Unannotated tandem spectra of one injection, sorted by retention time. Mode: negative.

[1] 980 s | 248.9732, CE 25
112.984[3]; 248.973[100]

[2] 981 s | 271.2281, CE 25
85.786[10]; 94.174[10]; 94.447[11]; 97.480[13]; 106.034[11]; 271.228[100]

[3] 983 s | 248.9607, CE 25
112.984[100]

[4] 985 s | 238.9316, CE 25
102.955[100]; 103.967[3]; 112.984[7]; 195.139[9]; 200.882[3]; 207.858[4]

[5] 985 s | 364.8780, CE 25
89.960[15]; 92.121[16]; 92.927[100]; 102.955[68]; 153.067[16]; 160.914[16]; 228.902[24]; 241.947[16]

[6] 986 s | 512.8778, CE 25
83.337[30]; 84.518[32]; 85.368[31]; 97.474[38]; 97.479[77]; 104.952[100]; 198.582[32]; 240.929[52];
382.959[36]

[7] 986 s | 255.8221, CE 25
84.167[6]; 97.479[6]; 106.515[4]; 119.946[11]; 219.845[100]

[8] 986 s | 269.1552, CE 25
107.049[24]; 149.096[14]; 152.860[11]; 225.223[19]; 235.908[11]; 236.253[11]; 259.105[11]; 269.155[100]

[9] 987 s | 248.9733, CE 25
112.984[3]; 248.973[100]

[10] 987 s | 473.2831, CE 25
119.867[6]; 136.912[8]; 208.097[7]; 278.702[7]; 473.283[100]

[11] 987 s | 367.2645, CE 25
94.923[29]; 102.955[7]; 104.952[13]; 187.943[7]; 230.900[8]; 284.842[7]; 293.737[7]; 313.826[8];
367.264[100]

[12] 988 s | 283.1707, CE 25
79.031[14]; 163.112[31]; 217.105[13]; 239.203[19]; 283.167[100]

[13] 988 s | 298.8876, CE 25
94.924[100]; 100.981[9]; 102.955[26]; 104.952[28]; 197.046[10]; 262.892[10]

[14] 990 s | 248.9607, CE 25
112.984[100]

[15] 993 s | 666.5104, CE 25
152.995[31]; 241.217[100]; 288.293[31]; 377.212[38]; 505.965[21]; 580.437[52]; 666.511[38]

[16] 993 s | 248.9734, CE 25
112.984[3]; 248.973[100]

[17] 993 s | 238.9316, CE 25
79.888[3]; 102.956[100]; 112.984[10]; 195.139[7]

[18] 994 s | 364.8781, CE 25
79.899[14]; 92.927[100]; 102.955[60]; 154.818[14]; 227.006[16]; 228.903[26]; 275.257[16]; 317.110[14]

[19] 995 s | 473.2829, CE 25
91.057[6]; 103.853[7]; 196.020[7]; 246.896[7]; 373.856[6]; 387.424[9]; 451.546[7]; 473.281[100]

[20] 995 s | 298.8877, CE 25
94.924[100]; 102.955[25]; 104.952[28]; 183.042[12]; 206.093[12]; 220.864[12]

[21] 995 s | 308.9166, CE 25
104.953[100]; 112.984[8]; 220.854[10]

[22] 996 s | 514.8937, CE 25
76.763[29]; 79.288[26]; 97.477[43]; 174.955[100]; 242.943[39]

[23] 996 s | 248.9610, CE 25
112.984[100]

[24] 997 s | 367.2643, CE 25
94.923[30]; 107.952[8]; 161.065[8]; 184.855[8]; 187.942[13]; 359.043[7]; 367.264[100]

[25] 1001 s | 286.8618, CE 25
92.927[100]; 104.896[8]; 234.827[8]

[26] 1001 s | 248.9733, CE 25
112.984[3]; 248.973[100]

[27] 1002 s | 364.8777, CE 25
92.927[100]; 102.955[37]; 162.832[12]; 185.012[11]; 228.902[19]

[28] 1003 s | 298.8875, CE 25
94.924[100]; 102.955[31]; 104.952[26]; 159.969[11]; 163.945[9]; 203.980[10]; 226.209[11]

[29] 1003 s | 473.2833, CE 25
84.365[5]; 86.643[6]; 90.805[5]; 97.481[18]; 255.486[7]; 291.133[6]; 473.285[100]

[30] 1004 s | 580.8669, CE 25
104.952[100]; 121.053[53]; 197.070[51]; 240.929[89]; 281.268[51]; 326.108[56]; 474.256[55]; 497.485[61];
538.779[61]

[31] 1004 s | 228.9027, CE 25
84.008[9]; 92.927[100]; 101.904[9]; 102.955[38]; 135.133[10]; 147.841[9]; 210.881[11]; 211.133[25]

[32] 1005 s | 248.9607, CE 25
112.984[100]

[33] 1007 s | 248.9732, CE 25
112.984[6]; 248.973[100]

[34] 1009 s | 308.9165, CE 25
104.953[100]; 112.984[12]; 220.854[12]; 244.097[9]; 262.246[8]

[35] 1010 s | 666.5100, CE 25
152.996[38]; 241.217[100]; 288.292[46]; 345.745[27]; 377.213[47]; 395.222[28]; 558.525[31]

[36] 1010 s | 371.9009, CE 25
86.171[53]; 86.292[55]; 93.575[63]; 97.479[100]; 153.407[60]; 215.983[71]; 222.411[58]; 359.833[52];
361.625[61]; 363.018[55]

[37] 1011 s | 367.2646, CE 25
94.097[7]; 94.924[9]; 187.942[16]; 231.932[19]; 251.273[9]; 351.094[7]; 367.264[100]

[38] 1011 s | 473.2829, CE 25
101.960[7]; 133.044[8]; 178.805[6]; 391.742[7]; 473.282[100]

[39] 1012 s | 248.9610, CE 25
112.984[100]

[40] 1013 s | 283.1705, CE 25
107.049[78]; 163.112[100]; 192.986[42]

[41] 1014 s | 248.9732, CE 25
112.984[4]; 248.973[100]

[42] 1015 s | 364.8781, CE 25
80.029[11]; 92.927[100]; 102.955[55]; 128.943[12]; 196.852[12]; 228.902[20]; 319.170[12]

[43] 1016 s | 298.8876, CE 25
94.924[100]; 102.955[29]; 104.952[29]; 111.031[8]; 112.962[7]; 119.887[9]; 157.136[8]; 225.160[8];
252.997[11]; 271.007[10]

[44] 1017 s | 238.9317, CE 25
102.955[100]; 112.984[10]; 172.929[3]; 195.103[4]; 195.139[10]

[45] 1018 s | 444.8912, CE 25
102.064[20]; 104.953[100]; 240.930[29]; 355.420[24]; 434.432[22]

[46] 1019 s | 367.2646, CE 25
94.923[22]; 102.956[9]; 104.952[10]; 107.878[8]; 137.098[8]; 187.941[12]; 207.772[10]; 218.226[9];
231.931[11]; 279.753[8]; 367.264[100]

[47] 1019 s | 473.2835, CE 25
131.958[6]; 214.762[5]; 225.041[5]; 380.153[6]; 473.282[100]

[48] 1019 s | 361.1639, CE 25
76.987[27]; 103.072[24]; 174.101[23]; 221.154[71]; 236.105[100]; 293.176[97]; 361.163[29]

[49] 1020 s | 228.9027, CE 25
92.927[100]; 102.955[40]; 145.003[8]; 211.133[18]

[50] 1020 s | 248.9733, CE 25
112.984[3]; 248.973[100]

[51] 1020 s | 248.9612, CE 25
112.984[100]

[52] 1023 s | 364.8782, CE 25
92.927[100]; 102.955[65]; 132.104[13]; 228.902[26]; 335.809[14]

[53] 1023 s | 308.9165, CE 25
104.953[100]; 112.984[18]; 185.864[8]; 210.922[9]; 220.853[15]

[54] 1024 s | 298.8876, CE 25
89.104[7]; 94.924[100]; 102.955[31]; 104.952[24]; 189.094[9]; 209.093[8]; 252.996[14]

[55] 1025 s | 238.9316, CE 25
102.956[100]; 112.984[7]; 154.062[3]; 195.139[7]

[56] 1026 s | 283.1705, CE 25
103.866[11]; 107.049[34]; 163.112[14]; 203.924[10]; 239.202[15]; 265.185[12]; 283.168[100]

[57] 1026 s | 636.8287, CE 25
101.118[21]; 102.955[34]; 228.903[41]; 296.889[32]; 580.410[100]

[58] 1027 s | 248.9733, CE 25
112.984[4]; 248.973[100]

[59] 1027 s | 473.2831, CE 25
95.883[6]; 127.966[5]; 325.192[6]; 473.282[100]

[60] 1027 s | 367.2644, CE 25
82.906[8]; 94.923[24]; 104.952[12]; 106.051[8]; 149.096[9]; 187.940[12]; 230.899[12]; 231.931[14];
367.264[100]

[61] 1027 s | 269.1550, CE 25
83.890[11]; 92.926[28]; 94.924[11]; 107.049[12]; 115.008[9]; 149.096[18]; 176.933[9]; 260.916[10];
269.155[100]

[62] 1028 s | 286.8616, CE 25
92.927[100]; 97.477[11]; 113.905[9]; 142.331[8]; 144.312[7]; 163.074[7]

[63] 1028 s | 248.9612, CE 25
112.984[100]

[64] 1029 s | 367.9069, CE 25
97.479[28]; 103.644[17]; 140.281[15]; 187.941[100]; 231.932[52]

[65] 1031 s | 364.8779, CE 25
92.927[100]; 102.956[63]; 103.058[13]; 120.013[11]; 160.914[11]; 228.903[31]; 253.981[14]; 278.190[12]

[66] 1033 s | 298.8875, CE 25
94.924[100]; 102.955[28]; 104.952[31]; 287.929[7]

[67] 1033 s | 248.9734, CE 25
112.984[3]; 248.973[100]

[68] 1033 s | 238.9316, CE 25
77.990[4]; 86.953[3]; 98.038[3]; 98.135[3]; 102.956[100]; 112.984[6]; 171.099[3]; 195.139[11];
211.095[3]

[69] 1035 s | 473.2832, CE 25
214.184[7]; 399.196[7]; 402.749[8]; 426.972[7]; 445.769[8]; 473.282[100]

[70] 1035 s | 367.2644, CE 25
94.923[30]; 102.955[8]; 112.984[9]; 187.941[14]; 231.932[14]; 367.264[100]

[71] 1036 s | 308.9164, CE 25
104.953[100]; 112.984[16]; 132.086[6]; 142.152[7]; 220.852[16]; 247.014[8]

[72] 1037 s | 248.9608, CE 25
112.984[100]

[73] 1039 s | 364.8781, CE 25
89.035[10]; 92.927[100]; 99.051[11]; 102.955[62]; 201.950[11]; 228.901[16]

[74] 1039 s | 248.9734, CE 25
112.984[3]; 248.973[100]

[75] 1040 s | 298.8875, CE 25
82.946[9]; 94.924[100]; 102.955[30]; 104.952[28]; 138.076[8]; 280.896[8]

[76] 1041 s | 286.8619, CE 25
92.927[100]; 119.923[7]; 265.045[8]

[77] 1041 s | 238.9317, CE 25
79.886[3]; 102.956[100]; 112.984[7]; 195.139[8]

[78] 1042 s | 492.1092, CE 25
97.011[11]; 196.937[12]; 204.109[11]; 220.854[28]; 245.063[12]; 279.116[13]; 355.941[12]; 421.364[13];
456.132[100]; 492.112[35]

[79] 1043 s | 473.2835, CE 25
102.989[6]; 124.131[7]; 412.890[6]; 441.104[6]; 473.283[100]

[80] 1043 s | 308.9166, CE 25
104.953[100]; 179.862[7]; 220.854[15]; 291.197[8]; 308.912[8]

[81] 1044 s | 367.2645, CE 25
94.924[38]; 102.955[9]; 104.952[12]; 126.897[7]; 211.264[7]; 231.932[10]; 320.826[9]; 367.264[100]

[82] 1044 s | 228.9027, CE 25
92.927[100]; 102.956[39]; 211.133[17]

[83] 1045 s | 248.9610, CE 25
112.984[100]

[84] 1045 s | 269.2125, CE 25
92.926[16]; 94.923[9]; 102.116[6]; 133.935[7]; 149.096[6]; 153.934[5]; 183.976[6]; 269.212[100]

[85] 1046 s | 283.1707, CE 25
79.872[11]; 107.048[18]; 110.844[11]; 159.159[11]; 163.112[15]; 239.202[11]; 249.025[11]; 283.168[100]

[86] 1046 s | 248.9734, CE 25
112.984[3]; 248.973[100]

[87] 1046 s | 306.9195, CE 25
80.975[2]; 102.956[100]; 112.984[7]; 170.018[2]; 170.944[5]; 254.083[2]

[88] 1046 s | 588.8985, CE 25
112.984[100]; 140.035[23]; 248.961[59]; 255.316[30]; 261.209[38]

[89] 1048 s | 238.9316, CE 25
102.878[2]; 102.956[100]; 112.984[9]; 142.850[3]; 170.944[3]; 181.031[3]; 181.053[3]; 195.139[11];
200.928[3]; 206.162[3]; 231.919[3]

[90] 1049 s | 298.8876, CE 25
94.924[100]; 100.018[7]; 102.955[25]; 104.952[30]; 170.933[7]

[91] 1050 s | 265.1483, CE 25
96.959[6]; 100.098[3]; 115.838[3]; 133.045[3]; 181.957[3]; 219.845[8]; 220.820[4]; 265.148[100]

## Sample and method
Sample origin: Homo sapiens
Instrument: Thermo Q Exactive Orbitrap
Extract: methanol-chloroform lipid extraction
Material: renal cancer cells
Method: negative ion mode
Genotype: STBD1 knockdown (shSTBD1)
Medium: DMEM with 10% fetal bovine serum
Strain: RCC4
Title: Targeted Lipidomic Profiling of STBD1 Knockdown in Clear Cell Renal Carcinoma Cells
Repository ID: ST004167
